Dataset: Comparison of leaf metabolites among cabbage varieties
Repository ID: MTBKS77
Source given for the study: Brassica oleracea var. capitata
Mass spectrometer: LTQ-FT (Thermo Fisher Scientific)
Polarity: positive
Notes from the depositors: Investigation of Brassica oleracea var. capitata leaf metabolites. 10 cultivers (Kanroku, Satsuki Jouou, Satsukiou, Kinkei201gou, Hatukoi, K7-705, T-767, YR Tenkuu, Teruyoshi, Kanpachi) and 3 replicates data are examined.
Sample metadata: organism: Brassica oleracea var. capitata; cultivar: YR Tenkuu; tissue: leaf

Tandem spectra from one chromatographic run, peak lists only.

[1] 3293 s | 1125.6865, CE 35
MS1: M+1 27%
(1066.7183,100%) (1067.6399,99%) (1107.6115,26%) (1106.6541,25%) (1066.0641,19%) (996.6843,7%)
(995.6077,7%) (1039.6151,4%) (1096.6273,4%) (1097.7661,3%) (1038.5532,3%)

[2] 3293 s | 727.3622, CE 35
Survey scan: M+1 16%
(681.4754,100%) (609.2403,62%) (708.5867,34%) (526.9208,34%) (691.0414,31%) (680.5889,28%)
(718.3433,26%) (308.2543,23%) (251.9355,21%) (556.7835,20%) (507.4332,19%) (375.3942,19%)
(720.6762,17%) (637.2457,17%) (505.5800,16%) (413.2443,16%) (373.0544,15%) (627.3552,14%)
(614.8205,13%) (709.4799,12%) (467.5566,12%) (544.2880,12%)

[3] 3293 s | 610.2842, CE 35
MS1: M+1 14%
(448.2336,100%) (397.2224,98%) (449.2814,32%) (398.3549,30%) (577.3135,23%) (195.1940,15%)
(365.2544,12%) (368.2586,12%) (436.1813,12%) (578.2772,10%) (236.2315,7%) (366.3108,5%)
(437.2847,3%) (592.2523,3%) (369.2163,3%) (591.3009,2%)

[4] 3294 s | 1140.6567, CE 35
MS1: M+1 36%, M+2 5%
(1082.6061,100%) (1081.5790,78%) (1122.5881,41%) (1121.6024,31%) (1010.5254,4%) (1054.6539,4%)
(1011.5182,4%) (1112.5637,4%) (1111.5756,3%) (1053.7500,2%)

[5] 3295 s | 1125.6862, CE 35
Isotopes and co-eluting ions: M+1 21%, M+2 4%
(1066.6057,100%) (1067.6405,81%) (1106.6604,23%) (1107.6587,21%) (995.5452,7%) (996.5186,4%)
(1038.6655,4%) (1097.7765,3%) (1096.5853,3%) (1039.6322,3%) (864.5637,3%) (899.5464,2%)

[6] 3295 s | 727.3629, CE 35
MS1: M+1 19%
(681.6474,100%) (597.6098,34%) (708.6841,29%) (694.6695,25%) (470.4354,21%) (610.4550,18%)
(486.4968,17%) (563.4886,15%) (495.1542,13%) (641.0490,13%) (663.3531,13%) (699.2038,10%)
(709.6868,10%) (475.4592,10%) (564.4832,10%) (265.2434,8%) (572.0138,7%) (467.6509,7%)
(541.5428,7%) (464.2344,7%) (623.7285,7%) (269.1109,7%)

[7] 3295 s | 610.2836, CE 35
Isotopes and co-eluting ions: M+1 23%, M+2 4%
(448.2312,100%) (397.2493,90%) (449.2133,25%) (398.2837,24%) (577.3063,19%) (436.0862,15%)
(195.1124,14%) (368.2451,11%) (365.2294,11%) (578.3409,10%) (236.2502,8%) (366.3312,5%)
(592.2360,3%) (369.2585,3%) (224.1307,3%) (434.2786,3%) (380.2751,3%) (437.2435,2%)
(591.3350,2%)

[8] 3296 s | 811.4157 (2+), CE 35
(736.7611,100%) (680.1964,52%) (788.4493,25%) (737.5682,23%) (1165.6041,19%) (680.9691,14%)
(793.5573,12%) (723.0319,12%) (1164.4724,10%) (1222.5796,9%) (666.4548,8%) (727.9433,7%)
(1166.6516,7%) (1066.4919,6%) (995.5609,4%) (722.3083,4%) (665.7781,4%) (1221.4696,3%)
(794.5836,3%) (1065.3236,3%) (801.9302,3%) (667.2399,3%)

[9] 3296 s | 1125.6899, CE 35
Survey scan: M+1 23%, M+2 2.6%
(1066.6901,100%) (1067.6339,55%) (1106.6567,26%) (1107.6656,15%) (1065.9635,11%) (995.6442,7%)
(1096.6066,4%) (996.6115,4%) (1038.6870,3%) (864.5740,2%) (1039.7162,2%) (1062.7329,2%)

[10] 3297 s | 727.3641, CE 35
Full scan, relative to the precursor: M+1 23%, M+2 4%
(708.7698,100%) (681.7263,96%) (615.0352,57%) (486.4144,45%) (287.1885,41%) (541.3586,36%)
(531.2085,32%) (651.2297,32%) (597.5397,28%) (612.2934,26%) (419.3239,25%) (709.3737,24%)
(485.5092,24%) (559.0992,22%) (515.5444,17%) (609.1671,15%) (339.3657,13%) (330.9888,12%)
(615.8161,12%) (376.8354,11%) (561.1163,10%) (545.3724,10%)

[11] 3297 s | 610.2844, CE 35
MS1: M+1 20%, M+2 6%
(448.2199,100%) (397.2668,93%) (449.2861,29%) (398.2857,24%) (577.2822,20%) (436.1155,15%)
(195.1195,13%) (365.2568,11%) (578.2844,10%) (368.2077,9%) (236.2727,7%) (366.3299,5%)
(437.2012,3%) (592.3290,3%) (174.1756,3%) (434.2874,3%) (591.2799,3%) (369.1534,2%)
(224.1753,2%)

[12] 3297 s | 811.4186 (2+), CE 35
(737.0672,100%) (680.1732,48%) (736.3128,25%) (788.4161,18%) (680.9843,17%) (1165.5525,15%)
(722.6985,13%) (1164.4624,11%) (666.1910,8%) (1222.5764,8%) (728.1060,8%) (793.5221,6%)
(1065.5240,6%) (802.1357,6%) (1166.5837,6%) (1066.4818,6%) (995.4080,4%) (666.8522,4%)
(1221.5903,4%) (723.5197,4%) (994.5056,3%) (1067.6659,2%)

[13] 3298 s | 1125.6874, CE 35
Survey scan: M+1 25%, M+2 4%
(1066.6372,100%) (1067.6207,69%) (1106.5586,23%) (1107.6333,18%) (995.5961,6%) (996.6287,4%)
(1038.6599,4%) (1096.5217,3%) (1039.6005,3%) (1097.7185,3%) (864.4998,2%)

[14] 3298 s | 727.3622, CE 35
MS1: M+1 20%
(708.6302,100%) (681.3793,96%) (485.5137,87%) (482.5627,57%) (709.5038,56%) (486.5355,49%)
(629.4485,48%) (597.4485,46%) (560.5692,39%) (610.3035,39%) (609.1407,36%) (655.2419,32%)
(670.5062,31%) (698.2416,31%) (671.2013,27%) (598.2127,26%) (423.9416,25%) (438.2261,23%)
(530.4257,23%) (630.6277,23%) (700.6013,23%) (614.4662,23%)

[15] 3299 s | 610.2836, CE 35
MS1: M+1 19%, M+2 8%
(448.1872,100%) (397.2303,95%) (398.2576,25%) (449.2380,23%) (577.2852,21%) (195.1018,16%)
(436.2054,14%) (365.2610,11%) (368.1840,10%) (578.2695,10%) (236.2507,8%) (366.3444,4%)
(592.1989,3%) (224.1070,3%) (437.2407,3%) (174.2220,2%) (413.2542,2%) (369.2757,2%)
(434.2235,2%) (348.3000,2%)

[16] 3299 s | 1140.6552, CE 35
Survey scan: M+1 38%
(1081.6309,100%) (1082.6398,80%) (1121.6042,39%) (1122.6270,35%) (1010.6768,5%) (1011.5732,4%)
(1112.7157,3%) (1054.6519,3%) (1111.5531,3%) (1053.6178,2%)

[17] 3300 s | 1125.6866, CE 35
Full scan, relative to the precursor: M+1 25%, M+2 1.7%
(1067.5967,100%) (1066.5942,90%) (1107.6854,25%) (1106.6418,20%) (995.6570,7%) (996.6467,7%)
(1097.7301,5%) (1039.5692,4%) (1096.6118,3%) (1038.6741,3%) (1063.7513,2%) (864.4070,2%)

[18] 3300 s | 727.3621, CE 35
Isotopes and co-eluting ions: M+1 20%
(681.6871,100%) (614.5922,34%) (485.3558,34%) (234.2972,26%) (718.5720,26%) (663.3779,24%)
(467.5450,20%) (481.6999,18%) (237.2580,18%) (486.4846,16%) (708.5227,16%) (564.2886,16%)
(320.3627,15%) (419.2852,13%) (443.4417,12%) (254.9521,11%) (709.4193,10%) (615.6618,10%)
(405.4296,10%) (626.6978,10%) (609.6136,9%) (597.1778,9%)

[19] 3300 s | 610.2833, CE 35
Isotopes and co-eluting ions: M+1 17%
(448.2197,100%) (397.2447,96%) (398.3156,29%) (449.2328,26%) (577.2224,21%) (195.1912,14%)
(436.1818,13%) (365.2035,11%) (368.2413,9%) (578.3559,9%) (236.1441,7%) (366.2054,4%)
(592.3054,4%) (437.2082,4%) (435.5120,2%) (413.2092,2%) (434.1122,2%) (224.1337,2%)
(369.2998,2%)

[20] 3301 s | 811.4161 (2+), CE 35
(736.6133,100%) (680.0959,52%) (788.1073,19%) (1164.4579,17%) (737.4841,17%) (666.1027,13%)
(1165.5898,10%) (723.0605,9%) (681.0040,9%) (793.6623,9%) (1065.5092,7%) (1221.5598,6%)
(722.4066,6%) (802.1458,5%) (1222.5425,5%) (1066.4880,5%) (994.3855,4%) (788.9066,4%)
(727.7606,4%) (1166.5623,3%) (794.5065,3%) (995.4504,3%)

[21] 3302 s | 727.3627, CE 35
(713.8852,100%) (708.6905,94%) (671.4512,61%) (622.4725,48%) (556.3386,37%) (681.4081,35%)
(642.5392,19%) (704.0302,16%) (398.2722,13%) (694.1232,9%)

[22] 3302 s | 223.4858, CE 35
(194.9597,100%) (159.0524,50%) (187.0129,39%) (196.9444,25%) (188.1221,22%) (205.0245,21%)
(207.0896,10%) (180.0759,10%) (160.1814,8%) (195.9348,3%) (181.1286,2%)

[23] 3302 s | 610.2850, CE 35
(448.1945,100%) (397.2158,98%) (398.3356,33%) (449.2604,28%) (577.2645,22%) (195.1703,15%)
(436.1397,15%) (365.2504,12%) (578.3708,11%) (368.2216,10%) (236.2504,8%) (366.3705,4%)
(437.2569,4%) (592.2718,3%) (591.2977,3%) (434.1812,3%) (174.1816,3%) (196.2288,2%)
(224.1401,2%) (369.3040,2%) (404.1102,2%)

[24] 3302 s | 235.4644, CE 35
(86.1360,100%)

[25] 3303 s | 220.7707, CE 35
(192.1063,100%) (185.8761,48%) (192.9222,46%) (151.1846,42%) (148.9164,30%) (201.9639,22%)
(147.0298,16%)

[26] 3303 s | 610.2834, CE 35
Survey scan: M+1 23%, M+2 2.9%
(397.2242,100%) (448.2347,96%) (398.2241,26%) (449.2676,23%) (577.2941,21%) (436.1113,14%)
(195.1146,13%) (365.2661,12%) (368.1498,11%) (578.3618,10%) (236.2406,7%) (366.2275,4%)
(437.3284,4%) (592.2928,3%) (174.2253,3%) (224.2136,3%) (591.3244,3%) (369.2477,3%)
(434.2166,2%)

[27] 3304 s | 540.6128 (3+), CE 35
(736.3301,100%) (736.9308,22%) (519.8755,12%) (491.4352,8%) (356.4733,8%) (481.7646,7%)
(525.5765,6%) (510.0939,5%) (456.3796,5%) (509.3654,5%) (498.8223,4%) (812.7347,4%)
(1064.8872,4%) (498.0961,3%) (453.5650,3%) (978.6652,2%) (283.4812,2%) (310.2679,2%)

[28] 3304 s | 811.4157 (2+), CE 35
(736.6514,100%) (680.1528,48%) (1164.5781,18%) (737.6329,16%) (788.1812,14%) (680.9894,12%)
(1165.5425,11%) (722.6389,10%) (666.1132,9%) (1221.6549,7%) (788.8844,7%) (1065.5087,6%)
(1066.5117,5%) (793.3731,5%) (1222.6853,4%) (794.1353,4%) (801.6490,4%) (1166.5366,4%)
(666.9433,4%) (994.4498,4%) (727.7133,3%) (723.5999,3%)

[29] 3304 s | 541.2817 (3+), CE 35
(736.7463,100%) (491.4105,12%) (509.9471,11%) (737.4337,8%) (680.2238,6%) (497.9941,5%)
(525.7145,5%) (582.9534,3%)

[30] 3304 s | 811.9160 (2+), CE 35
(737.5092,100%) (736.7505,69%) (680.2167,49%) (680.9847,40%) (666.6094,19%) (788.9250,19%)
(1165.5408,18%) (723.2490,16%) (788.3096,12%) (1166.5149,11%) (793.6932,10%) (802.3382,10%)
(1066.5049,10%) (794.4009,9%) (1164.4829,9%) (1222.6829,7%) (789.6283,6%) (1067.5320,6%)
(727.9184,5%) (1065.5239,5%) (728.6146,5%) (308.2314,4%)

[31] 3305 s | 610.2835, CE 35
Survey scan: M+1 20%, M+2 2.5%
(448.2299,100%) (397.2462,98%) (449.3011,30%) (398.2947,25%) (577.2885,24%) (195.1017,14%)
(436.2014,13%) (365.2735,13%) (368.1697,12%) (578.4088,11%) (236.1315,7%) (366.2370,4%)
(591.2726,3%) (369.1825,3%) (592.2455,3%) (437.2298,3%) (413.2410,3%) (434.2299,2%)
(224.2198,2%) (196.0804,2%) (192.2439,2%)

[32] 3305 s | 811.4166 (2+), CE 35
(736.5895,100%) (679.7934,27%) (680.5025,26%) (1164.5341,15%) (737.5450,15%) (722.6684,12%)
(788.5377,12%) (666.0854,9%) (1165.5736,9%) (787.8101,8%) (1065.4738,7%) (1221.5886,6%)
(793.1342,6%) (801.7755,5%) (1222.5420,5%) (794.0133,5%) (1066.5077,4%) (994.4836,4%)
(727.6968,4%) (1166.6320,3%) (671.4041,3%) (308.1580,2%)

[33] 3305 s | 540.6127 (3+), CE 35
(736.4736,100%) (491.1907,35%) (679.7544,20%) (482.3664,10%) (735.4883,9%) (1065.5737,9%)
(531.6323,8%) (457.8601,8%) (404.7261,8%) (1178.5583,7%) (396.3680,7%) (671.4829,6%)
(737.2023,5%) (581.3500,5%) (663.2714,5%) (509.7394,5%) (474.6125,5%) (456.2701,4%)
(872.4980,4%) (626.3166,4%) (1222.7214,4%) (485.7735,4%)

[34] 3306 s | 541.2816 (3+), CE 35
(736.7748,100%) (491.5273,12%) (509.9796,9%) (525.5475,8%) (680.2898,4%) (497.8360,3%)

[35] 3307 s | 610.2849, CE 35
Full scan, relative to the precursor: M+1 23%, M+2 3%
(448.2018,100%) (397.2331,90%) (398.2590,62%) (449.2294,55%) (578.3202,23%) (195.1525,19%)
(577.2629,17%) (436.1915,13%) (366.3283,12%) (365.3917,10%) (368.2938,9%) (236.2126,8%)
(437.2087,8%) (196.1869,6%) (369.2778,4%) (592.3787,4%) (435.4763,4%) (413.2987,3%)
(381.2548,3%) (336.1598,3%) (349.0543,2%) (192.0072,2%)

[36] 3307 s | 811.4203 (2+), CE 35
(736.6565,100%) (680.1324,47%) (788.5411,16%) (1165.5764,14%) (737.5046,14%) (722.7944,13%)
(1164.5166,12%) (680.9890,10%) (666.5732,8%) (787.8320,8%) (793.2017,7%) (1065.5105,6%)
(794.0386,6%) (665.8510,6%) (1222.5602,6%) (1066.5603,5%) (1221.4905,5%) (727.7499,5%)
(801.9870,5%) (1166.6298,4%) (723.5308,3%) (308.2551,3%)

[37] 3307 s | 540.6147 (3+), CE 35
(736.3755,100%) (737.0115,23%) (491.2167,13%) (509.7272,12%) (520.1046,7%) (498.0363,6%)
(523.6269,5%) (680.0859,4%) (527.2368,3%) (512.1053,3%) (554.9882,3%) (729.0086,3%)
(453.5447,3%) (583.0011,2%) (456.4355,2%) (738.7485,2%)

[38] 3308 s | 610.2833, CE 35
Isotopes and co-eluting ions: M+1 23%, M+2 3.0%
(448.1968,100%) (397.2263,90%) (449.2900,24%) (398.2365,24%) (577.2493,23%) (195.0859,13%)
(365.2381,11%) (436.2042,11%) (368.1745,11%) (578.3448,8%) (236.1311,7%) (366.1742,4%)
(437.2572,3%) (592.2106,3%) (369.3140,3%) (434.2210,2%) (591.2950,2%) (224.1964,2%)
(413.2351,2%)

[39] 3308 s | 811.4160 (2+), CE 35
(736.6567,100%) (680.4809,34%) (679.8698,23%) (737.4532,21%) (788.1482,19%) (1164.5239,14%)
(722.7634,13%) (1165.5476,12%) (666.0726,12%) (793.2120,8%) (728.0431,6%) (1065.4824,6%)
(1222.5945,6%) (1221.5829,5%) (788.9921,5%) (1166.5635,5%) (801.7702,4%) (1066.4070,4%)
(793.9225,4%) (667.0164,3%) (994.4290,3%) (723.6682,3%)

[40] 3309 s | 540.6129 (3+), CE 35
(736.3056,100%) (482.9730,43%) (421.0546,31%) (479.7148,20%) (524.4415,17%) (260.0869,17%)
(1358.7552,15%) (1065.1013,15%) (441.3613,7%) (462.9982,5%)

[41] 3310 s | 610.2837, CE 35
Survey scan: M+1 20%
(448.1742,100%) (397.2632,94%) (398.3253,39%) (449.1754,36%) (577.2784,19%) (195.1074,15%)
(436.1413,12%) (368.2266,12%) (578.2922,12%) (365.2412,11%) (366.3167,7%) (437.1576,6%)
(236.2386,4%) (369.2816,4%) (196.1777,4%) (592.2512,4%) (434.1439,4%) (224.2054,3%)
(404.2885,3%) (348.2726,3%) (380.2977,3%) (336.2463,3%)

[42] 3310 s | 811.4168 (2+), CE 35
(736.9056,100%) (680.2913,41%) (788.3847,19%) (1165.6244,18%) (793.6182,14%) (722.8095,10%)
(666.5164,10%) (1164.6829,9%) (680.9788,8%) (1222.5587,7%) (789.1117,7%) (1066.6077,6%)
(737.8501,6%) (1166.6405,4%) (727.9784,4%) (723.6556,4%) (995.4969,3%) (1221.5914,3%)
(308.2464,3%) (994.4128,3%) (802.0675,3%) (665.7881,3%)

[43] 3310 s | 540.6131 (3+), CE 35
(736.3853,100%) (312.7663,26%) (298.1392,14%) (506.0187,13%) (872.8083,12%) (408.1895,10%)
(245.3499,9%) (472.0272,9%) (483.4617,8%) (441.1757,7%) (477.7025,7%) (510.1298,7%)
(810.4813,5%) (936.5615,5%) (1164.6770,4%) (438.1321,3%) (393.4474,3%) (513.7809,3%)
(407.5848,3%) (522.6102,3%)

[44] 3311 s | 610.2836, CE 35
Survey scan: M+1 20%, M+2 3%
(448.2386,100%) (397.2904,100%) (449.2354,24%) (398.2840,23%) (577.3110,21%) (195.1046,14%)
(436.1884,13%) (365.2525,11%) (368.1412,9%) (578.2885,9%) (236.2012,7%) (366.1987,5%)
(591.3266,3%) (592.2656,3%) (434.1521,3%) (224.1973,3%) (174.2115,2%) (437.2445,2%)
(369.3002,2%) (380.1818,2%)

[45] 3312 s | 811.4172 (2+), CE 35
(736.9645,100%) (680.1412,65%) (736.2938,41%) (788.2496,22%) (1164.5920,19%) (680.9796,17%)
(1165.5968,15%) (722.7352,14%) (666.5123,12%) (1221.5709,9%) (788.9510,9%) (1222.5938,9%)
(794.0919,8%) (793.2128,7%) (802.0161,7%) (1066.5581,7%) (727.9868,6%) (1065.4502,6%)
(723.5197,6%) (665.7990,6%) (1166.5873,4%) (737.9941,4%)

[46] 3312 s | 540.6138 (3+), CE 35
(736.2791,100%) (657.2684,29%) (714.2855,28%) (782.6578,20%) (425.4810,14%) (809.4615,13%)
(513.5162,11%) (757.2172,10%) (523.3793,7%) (489.9586,6%) (421.8135,6%)

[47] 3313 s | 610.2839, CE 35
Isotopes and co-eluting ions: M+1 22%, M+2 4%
(448.2048,100%) (397.2908,97%) (449.3475,39%) (398.2646,37%) (577.2805,25%) (195.1521,18%)
(436.0546,17%) (578.3479,13%) (365.2632,12%) (368.1679,12%) (366.3098,8%) (236.2549,7%)
(437.3038,5%) (592.2499,4%) (369.2637,4%) (174.2161,3%) (224.1950,2%) (593.1744,2%)
(434.2002,2%) (348.1049,2%) (196.1971,2%)

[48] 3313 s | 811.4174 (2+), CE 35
(737.0382,100%) (736.3217,58%) (680.4870,50%) (788.2025,28%) (679.8492,28%) (666.2465,19%)
(722.7539,18%) (1165.6012,17%) (1164.5750,16%) (1065.5208,10%) (728.1146,10%) (789.0752,9%)
(793.2548,9%) (1221.5547,8%) (794.1382,7%) (1066.5989,7%) (1222.5492,7%) (1166.6213,5%)
(801.7816,5%) (666.9797,5%) (994.4383,5%) (723.5651,5%)

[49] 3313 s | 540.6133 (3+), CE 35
(497.2278,100%) (374.7991,61%) (680.4845,46%) (510.4966,42%) (355.0645,29%) (450.4874,29%)
(523.4771,27%) (490.0688,26%) (469.6012,22%) (808.2173,12%) (343.0233,9%) (496.1880,8%)

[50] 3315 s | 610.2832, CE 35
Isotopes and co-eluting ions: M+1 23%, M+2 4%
(448.2094,100%) (397.2631,88%) (398.2322,29%) (449.2835,29%) (577.3096,17%) (365.2425,13%)
(195.1794,13%) (436.2342,12%) (578.3954,10%) (368.3047,9%) (236.2364,8%) (366.2855,5%)
(592.3795,4%) (369.2079,3%) (437.2539,3%) (174.1831,3%) (224.2538,3%) (434.2047,2%)
(196.1568,2%) (435.3931,2%)

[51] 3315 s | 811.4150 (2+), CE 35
(736.6980,100%) (680.4948,40%) (737.4555,25%) (788.1945,17%) (679.7977,16%) (1164.5247,14%)
(722.7342,12%) (1165.5649,12%) (666.4736,11%) (1065.5361,7%) (793.2906,6%) (1066.4979,5%)
(1222.5699,5%) (1221.5586,5%) (727.8876,5%) (788.9019,5%) (1166.5886,5%) (665.7680,4%)
(794.0616,4%) (801.7537,4%) (723.6360,3%) (994.4248,3%)

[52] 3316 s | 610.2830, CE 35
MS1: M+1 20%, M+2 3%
(448.2243,100%) (397.2952,100%) (398.2976,31%) (449.2876,28%) (577.2870,23%) (195.0877,16%)
(436.1378,14%) (365.2557,12%) (578.3936,10%) (368.2108,9%) (236.1993,6%) (366.2752,4%)
(592.3846,4%) (437.2292,3%) (224.1415,3%) (369.2943,3%) (591.3373,3%) (380.1226,3%)
(560.3633,2%)

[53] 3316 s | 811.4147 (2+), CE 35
(736.7321,100%) (680.1788,57%) (737.5527,33%) (788.2286,21%) (1165.5599,20%) (722.7559,19%)
(680.9687,16%) (666.1531,15%) (1164.5159,13%) (793.5407,9%) (1222.6343,7%) (1065.5200,6%)
(788.8795,5%) (1066.4780,5%) (1166.6560,4%) (728.3475,4%) (723.4649,4%) (666.9691,4%)
(1221.6339,3%) (995.6157,3%) (794.4050,3%) (727.2585,3%)

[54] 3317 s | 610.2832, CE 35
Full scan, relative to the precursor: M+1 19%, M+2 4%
(448.1985,100%) (397.2902,95%) (398.2883,37%) (449.2576,33%) (577.2934,23%) (195.1136,17%)
(436.1343,15%) (368.1465,14%) (578.3672,12%) (365.2898,11%) (236.2343,9%) (366.2297,6%)
(437.1737,5%) (434.2521,4%) (592.3123,3%) (369.2041,3%) (337.2501,3%) (591.2924,3%)
(336.2467,3%) (413.2684,2%) (192.1511,2%) (196.2265,2%)

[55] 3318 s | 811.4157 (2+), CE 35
(736.6490,100%) (680.4853,41%) (737.3946,21%) (679.7880,18%) (788.2386,16%) (1165.5977,15%)
(1164.5615,13%) (722.6976,13%) (666.1893,11%) (1222.5726,7%) (793.2458,6%) (727.9750,6%)
(1065.5129,6%) (1066.5071,6%) (794.0234,5%) (1221.5686,5%) (788.9064,4%) (738.0190,4%)
(723.5419,4%) (666.8687,4%) (1166.6139,4%) (801.7840,3%)

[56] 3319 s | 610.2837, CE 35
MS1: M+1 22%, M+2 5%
(448.2073,100%) (397.2673,92%) (449.1733,32%) (398.3535,30%) (577.2827,20%) (436.1083,15%)
(195.1252,15%) (578.2045,12%) (368.2055,11%) (365.2559,10%) (236.1830,9%) (366.2137,6%)
(592.3753,4%) (369.2781,3%) (437.2412,3%) (224.2110,3%) (174.1578,2%) (348.1974,2%)
(196.1411,2%)

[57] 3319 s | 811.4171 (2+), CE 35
(736.5917,100%) (680.1304,47%) (737.5519,20%) (788.1028,18%) (1164.4899,14%) (666.0685,13%)
(680.9915,12%) (722.5988,12%) (1165.5627,12%) (1065.4532,7%) (1066.4966,6%) (1222.5454,6%)
(1221.5128,6%) (801.7979,5%) (794.0515,5%) (793.4015,5%) (788.8832,5%) (994.5054,4%)
(792.7621,3%) (727.6808,3%) (667.0336,3%) (1166.5787,2%)

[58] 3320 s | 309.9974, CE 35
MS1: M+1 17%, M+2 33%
(281.9798,100%) (267.8969,55%) (246.0736,54%) (244.0063,28%) (203.9679,20%) (245.2007,10%)
(201.9476,9%) (247.0667,8%) (209.0724,6%) (208.0651,5%) (177.1115,5%) (210.0883,3%)
(239.9698,3%) (175.0674,3%) (224.9880,2%) (180.1653,2%)

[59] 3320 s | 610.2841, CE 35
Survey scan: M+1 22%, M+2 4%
(448.1990,100%) (397.2845,95%) (449.2308,24%) (577.2711,23%) (398.2785,22%) (195.1033,15%)
(436.2098,14%) (365.2881,11%) (368.1643,10%) (578.3528,8%) (236.1917,8%) (366.2361,4%)
(592.2842,4%) (434.2227,3%) (437.1669,3%) (174.1530,3%) (369.2888,3%) (591.2820,2%)

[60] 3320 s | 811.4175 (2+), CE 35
(736.6118,100%) (680.5317,34%) (679.8179,23%) (737.4570,18%) (1164.5393,16%) (788.5020,15%)
(666.0957,13%) (1165.6085,13%) (722.6780,10%) (1221.6292,8%) (787.8426,8%) (1065.5371,7%)
(793.1406,7%) (802.0453,5%) (794.0377,4%) (1222.6101,4%) (994.4604,4%) (1066.5125,4%)
(723.4467,3%) (1166.5679,3%) (995.5972,3%) (727.6413,3%)
